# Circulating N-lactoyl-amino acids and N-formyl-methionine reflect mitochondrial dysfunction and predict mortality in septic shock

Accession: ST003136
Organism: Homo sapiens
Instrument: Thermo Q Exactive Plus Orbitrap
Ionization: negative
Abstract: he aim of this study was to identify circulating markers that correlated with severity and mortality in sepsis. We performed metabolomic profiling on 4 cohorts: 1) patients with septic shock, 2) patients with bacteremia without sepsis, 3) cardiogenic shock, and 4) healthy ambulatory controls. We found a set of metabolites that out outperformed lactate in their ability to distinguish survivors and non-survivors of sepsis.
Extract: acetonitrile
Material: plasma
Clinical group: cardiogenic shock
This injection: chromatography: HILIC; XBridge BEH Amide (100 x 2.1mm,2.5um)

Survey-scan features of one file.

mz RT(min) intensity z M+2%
182.989 2.55 5.1e4 - -
277.156 2.55 5.1e4 - -
265.108 2.55 5.0e4 - -
169.087 2.55 4.9e4 - -
198.966 2.55 4.8e4 - -
156.955 2.55 4.6e4 - -
200.986 2.55 4.6e4 - -
223.020 2.55 4.5e4 - -
185.082 2.55 4.0e4 - -
253.108 2.55 4.0e4 - -
270.943 2.55 3.4e4 - -
229.144 2.55 2.7e4 - -
113.024 2.57 3.7e5 - -
470.289 2.57 3.1e5 1 -
530.310 2.57 2.9e5 1 -
196.994 2.57 2.1e5 - -
218.030 2.57 1.9e5 - -
295.112 2.57 1.8e5 2 -
471.242 2.57 1.7e5 1 -
154.947 2.57 1.6e5 - -
283.191 2.57 1.1e5 - -
87.005 2.57 1.1e5 - -
536.266 2.57 1.1e5 1 -
389.091 2.57 1.0e5 - -
96.978 2.57 9.8e4 - -
106.059 2.57 9.3e4 - -
195.066 2.57 9.1e4 - -
199.098 2.57 9.1e4 - -
114.934 2.57 8.9e4 - -
172.098 2.57 8.8e4 - -
127.040 2.57 8.2e4 - -
158.950 2.57 8.1e4 - -
171.066 2.57 8.0e4 - -
552.293 2.57 7.8e4 1 -
189.113 2.57 7.4e4 - -
246.981 2.57 6.8e4 - -
164.978 2.57 6.3e4 - -
548.232 2.57 6.1e4 - -
450.263 2.57 5.7e4 - -
201.113 2.57 5.5e4 - -
139.007 2.57 4.9e4 - -
188.939 2.57 4.9e4 - -
90.015 2.57 4.8e4 - -
112.999 2.57 4.7e4 - -
87.004 2.57 4.7e4 - -
775.678 2.57 4.7e4 - -
204.913 2.57 4.7e4 - -
537.251 2.57 4.6e4 - -
112.079 2.57 4.4e4 - -
449.337 2.57 4.3e4 - -
220.945 2.57 4.3e4 - -
227.093 2.57 4.0e4 - -
128.010 2.57 3.7e4 - -
465.322 2.57 3.6e4 - -
181.051 2.57 3.6e4 - -
341.124 2.57 3.5e4 - -
242.104 2.57 3.3e4 - -
139.040 2.57 3.3e4 - -
263.150 2.57 3.3e4 - -
513.294 2.57 3.2e4 - -
612.313 2.57 3.1e4 - -
297.207 2.57 3.1e4 - -
554.271 2.57 3.1e4 - -
190.051 2.57 2.7e4 - -
492.271 2.57 2.7e4 - -
108.021 2.57 2.6e4 - -
112.015 2.57 2.6e4 - -
446.291 2.59 3.1e5 1 -
117.929 2.59 2.0e5 - -
112.004 2.59 1.6e5 - -
202.109 2.59 1.5e5 - -
431.208 2.59 1.2e5 1 -
265.144 2.59 8.5e4 - -
223.098 2.59 8.0e4 - -
143.035 2.59 7.9e4 - -
203.129 2.59 7.7e4 - -
596.287 2.59 7.6e4 - -
115.944 2.59 7.3e4 - -
194.906 2.59 7.1e4 - -
214.145 2.59 6.7e4 - -
497.276 2.59 6.0e4 - -
897.621 2.59 6.0e4 - -
156.001 2.59 5.4e4 - -
164.002 2.59 5.3e4 - -
120.017 2.59 4.4e4 - -
427.179 2.59 4.3e4 - -
141.056 2.59 4.0e4 - -
179.071 2.59 3.1e4 - -
137.986 2.59 2.8e4 - -
196.025 2.59 2.7e4 - -
122.968 2.59 2.7e4 - -
122.000 2.59 2.7e4 - -
103.004 2.62 7.6e5 1 -
232.028 2.62 3.3e5 1 -
127.999 2.62 1.5e5 - -
285.207 2.62 1.3e5 - -
173.082 2.62 1.2e5 - -
87.036 2.62 1.2e5 - -
289.617 2.62 1.1e5 - -
226.062 2.62 9.8e4 - -
117.050 2.62 8.9e4 - -
122.976 2.62 8.7e4 - -
450.215 2.62 8.2e4 - -
86.981 2.62 8.1e4 - -
197.093 2.62 5.9e4 - -
159.066 2.62 5.9e4 - -
199.007 2.62 5.9e4 - -
89.043 2.62 5.4e4 - -
118.927 2.62 5.3e4 - -
245.093 2.62 4.8e4 - -
156.998 2.62 4.0e4 - -
159.009 2.62 3.6e4 - -
100.988 2.62 3.4e4 - -
185.045 2.62 3.0e4 - -
74.033 2.62 2.8e4 - -
142.996 2.62 2.8e4 - -
126.056 2.62 2.8e4 - -
197.068 2.64 2.1e5 - -
84.009 2.64 1.9e5 - -
448.333 2.64 1.5e5 - -
136.052 2.64 1.1e5 - -
180.034 2.64 9.0e4 - -
161.056 2.64 7.7e4 - -
105.019 2.64 5.1e4 - -
161.082 2.64 5.0e4 - -
158.046 2.64 4.9e4 - -
86.999 2.64 4.9e4 - -
122.025 2.64 4.7e4 - -
120.020 2.64 3.8e4 - -
165.078 2.64 3.7e4 - -
173.004 2.64 3.6e4 - -
173.045 2.64 3.5e4 - -
114.028 2.64 3.5e4 - -
241.119 2.64 2.9e4 - -
77.015 2.64 2.9e4 - -
130.957 2.64 2.8e4 - -
464.302 2.64 2.8e4 - -
448.257 2.64 2.6e4 - -
463.198 2.66 2.9e5 1 -
131.035 2.66 2.0e5 - -
148.983 2.66 5.8e4 - -
571.344 2.66 5.8e4 - -
151.993 2.66 5.8e4 - -
210.044 2.66 5.3e4 - -
187.098 2.66 4.7e4 - -
99.926 2.66 4.2e4 - -
187.055 2.66 3.7e4 - -
116.063 2.66 3.6e4 - -
173.039 2.66 3.6e4 - -
245.231 2.66 3.2e4 - -
277.986 2.66 2.7e4 - -
213.017 2.68 4.9e5 - -
219.037 2.68 2.8e5 - -
96.970 2.68 2.8e5 - -
194.004 2.68 7.3e4 - -
183.060 2.68 6.6e4 - -
137.036 2.68 6.5e4 - -
117.050 2.68 4.9e4 - -
270.154 2.68 3.7e4 - -
108.030 2.68 3.0e4 - -
289.221 2.68 2.9e4 - -
118.041 2.70 2.5e5 - -
130.011 2.70 1.2e5 - -
190.994 2.70 1.1e5 - -
71.050 2.70 9.2e4 - -
197.032 2.70 8.3e4 - -
561.315 2.70 7.3e4 - -
154.062 2.70 6.5e4 - -
600.229 2.70 3.8e4 - -
119.062 2.70 3.7e4 - -
265.056 2.70 3.7e4 - -
369.155 2.70 3.5e4 - -
122.036 2.70 2.7e4 - -
511.302 2.72 2.2e5 1 -
165.092 2.72 1.2e5 - -
558.304 2.72 9.0e4 1 -
221.035 2.72 9.0e4 - -
486.263 2.72 4.0e4 - -
233.067 2.72 3.5e4 - -
898.624 2.72 3.1e4 - -
310.015 2.72 3.0e4 - -
121.033 2.72 2.9e4 - -
300.067 2.72 2.8e4 - -
257.078 2.74 6.6e5 1 -
125.036 2.74 2.8e5 - -
140.047 2.74 1.2e5 - -
706.392 2.74 4.6e4 - -
225.009 2.74 4.1e4 - -
166.027 2.74 4.0e4 - -
546.284 2.74 3.4e4 - -
123.045 2.74 3.1e4 - -
221.067 2.76 5.7e5 - -
227.087 2.76 2.6e5 - -
197.022 2.76 2.5e5 - -
167.066 2.76 2.1e5 - -
317.099 2.76 9.7e4 - -
199.019 2.76 8.6e4 - -
125.900 2.76 6.0e4 - -
345.094 2.76 5.6e4 - -
205.039 2.76 3.8e4 - -
